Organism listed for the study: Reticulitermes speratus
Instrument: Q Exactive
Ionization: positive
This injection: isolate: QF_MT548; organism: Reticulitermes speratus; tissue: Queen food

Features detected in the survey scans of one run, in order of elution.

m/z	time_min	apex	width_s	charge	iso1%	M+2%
252.1232	36.27	2.4e4	66	-	-	-
456.8431	36.30	3.6e4	170	-	-	-
652.4116	36.30	3.1e4	404	-	-	-
311.9299	36.33	1.3e5	1231	-	-	-
569.9060	36.33	1.0e5	11	-	-	-
593.8103	36.33	8.1e4	13	-	-	-
487.8721	36.33	6.9e4	13	-	-	-
732.5545	36.33	6.7e4	9	-	-	-
511.8718	36.33	6.4e4	11	-	-	-
615.9117	36.33	5.4e4	11	-	-	-
344.8585	36.33	3.0e4	86	-	-	-
658.4134	36.33	2.8e4	9	-	-	-
702.5405	36.33	2.4e4	39	-	-	-
449.3991	36.36	6.4e4	11	-	-	-
660.4115	36.36	3.2e4	9	-	-	-
397.8140	36.36	2.7e4	92	-	-	-
451.8142	36.40	1.1e5	18	-	-	-
472.8408	36.40	5.8e4	18	-	-	-
509.8735	36.40	4.2e4	11	-	-	-
601.7402	36.40	3.0e4	11	-	-	-
490.3177	36.40	2.7e4	22	-	-	-
471.8468	36.40	2.4e4	13	-	-	-
236.9071	36.40	2.4e4	32	-	-	-
304.3373	36.40	2.3e4	14	-	-	-
436.1797	36.42	3.0e4	101	-	-	-
349.8502	36.42	2.6e4	11	-	-	-
443.8128	36.42	2.4e4	106	-	-	-
325.9821	36.45	3.3e4	53	-	-	-
589.4809	36.51	5.5e4	11	-	-	-
688.4418	36.51	4.5e4	16	-	-	-
495.8267	36.51	2.7e4	22	-	-	-
758.5703	36.51	2.7e4	8	-	-	-
579.3635	36.54	3.3e4	64	-	-	-
304.2190	36.58	1.4e5	114	-	-	-
579.4388	36.58	7.2e4	14	1	49	-
558.5094	36.58	5.5e4	12	1	43	-
558.4344	36.58	4.6e4	23	1	35	-
463.8795	36.58	2.9e4	35	-	-	-
304.3076	36.61	1.2e5	35	-	-	-
251.1643	36.61	2.6e4	84	-	-	-
379.0136	36.64	1.1e5	8	-	-	-
378.9778	36.64	7.6e4	6	-	-	-
550.6286	36.64	5.8e4	8	-	-	-
686.4445	36.64	4.3e4	12	-	-	-
427.8387	36.64	3.3e4	111	-	-	-
377.8457	36.64	3.1e4	39	-	-	-
304.2930	36.68	7.4e4	28	-	-	-
552.6080	36.68	3.2e4	7	-	-	-
287.2430	36.68	2.6e4	24	-	-	-
578.7711	36.71	3.0e4	89	-	-	-
318.1539	36.71	2.5e4	39	-	-	-
442.4621	36.73	5.0e4	9	-	-	-
422.8037	36.73	2.6e4	97	-	-	-
399.3469	36.73	2.4e4	23	-	-	-
237.1485	36.76	2.4e4	49	-	-	-
375.8251	36.76	2.4e4	71	-	-	-
894.5613	36.79	4.5e4	11	-	-	-
342.3734	36.79	3.0e4	9	-	-	-
453.2064	36.79	2.7e4	186	-	-	-
379.2489	36.79	2.7e4	32	-	-	-
379.0135	36.82	1.2e5	9	-	-	-
626.2348	36.82	1.2e5	9	1	39	-
589.4806	36.82	9.6e4	11	-	-	-
338.3421	36.82	2.6e4	23	-	-	-
878.5863	36.86	3.7e4	11	-	-	-
356.2791	36.86	3.3e4	115	-	-	-
285.2427	36.86	2.9e4	24	-	-	-
250.9999	36.89	2.9e4	105	-	-	-
259.9154	36.92	3.7e4	116	-	-	-
287.2004	36.92	3.4e4	46	-	-	-
750.5408	36.92	3.2e4	9	-	-	-
304.1991	36.96	8.8e4	16	-	-	-
341.9560	36.96	2.8e4	102	-	-	-
318.2633	36.96	2.6e4	155	-	-	-
468.3048	36.96	2.5e4	75	-	-	-
463.8795	36.96	2.4e4	37	-	-	-
236.2219	36.96	2.3e4	25	-	-	-
249.1546	37.00	4.0e4	288	-	-	-
472.8176	37.00	3.8e4	107	-	-	-
389.1118	37.00	2.3e4	39	-	-	-
305.2324	37.03	5.7e4	1430	-	-	-
260.8977	37.03	4.2e4	16	-	-	-
614.4840	37.03	3.9e4	18	-	-	-
432.2805	37.03	3.7e4	14	-	-	-
446.2917	37.03	3.3e4	20	-	-	-
658.5103	37.03	2.6e4	38	-	-	-
310.2069	37.03	2.3e4	25	-	-	-
313.8518	37.03	2.3e4	11	-	-	-
401.2619	37.07	3.3e4	102	-	-	-
299.9105	37.07	2.6e4	119	-	-	-
475.1309	37.07	2.3e4	20	-	-	-
488.7916	37.09	3.3e4	41	-	-	-
352.8157	37.16	4.5e4	42	-	-	-
465.8016	37.16	2.6e4	17	-	-	-
479.8532	37.16	2.5e4	100	-	-	-
566.5513	37.21	3.9e4	9	-	-	-
730.5749	37.21	3.9e4	7	-	-	-
604.5048	37.21	3.7e4	29	-	-	-
305.2359	37.21	3.7e4	21	-	-	-
287.2745	37.21	3.0e4	126	-	-	-
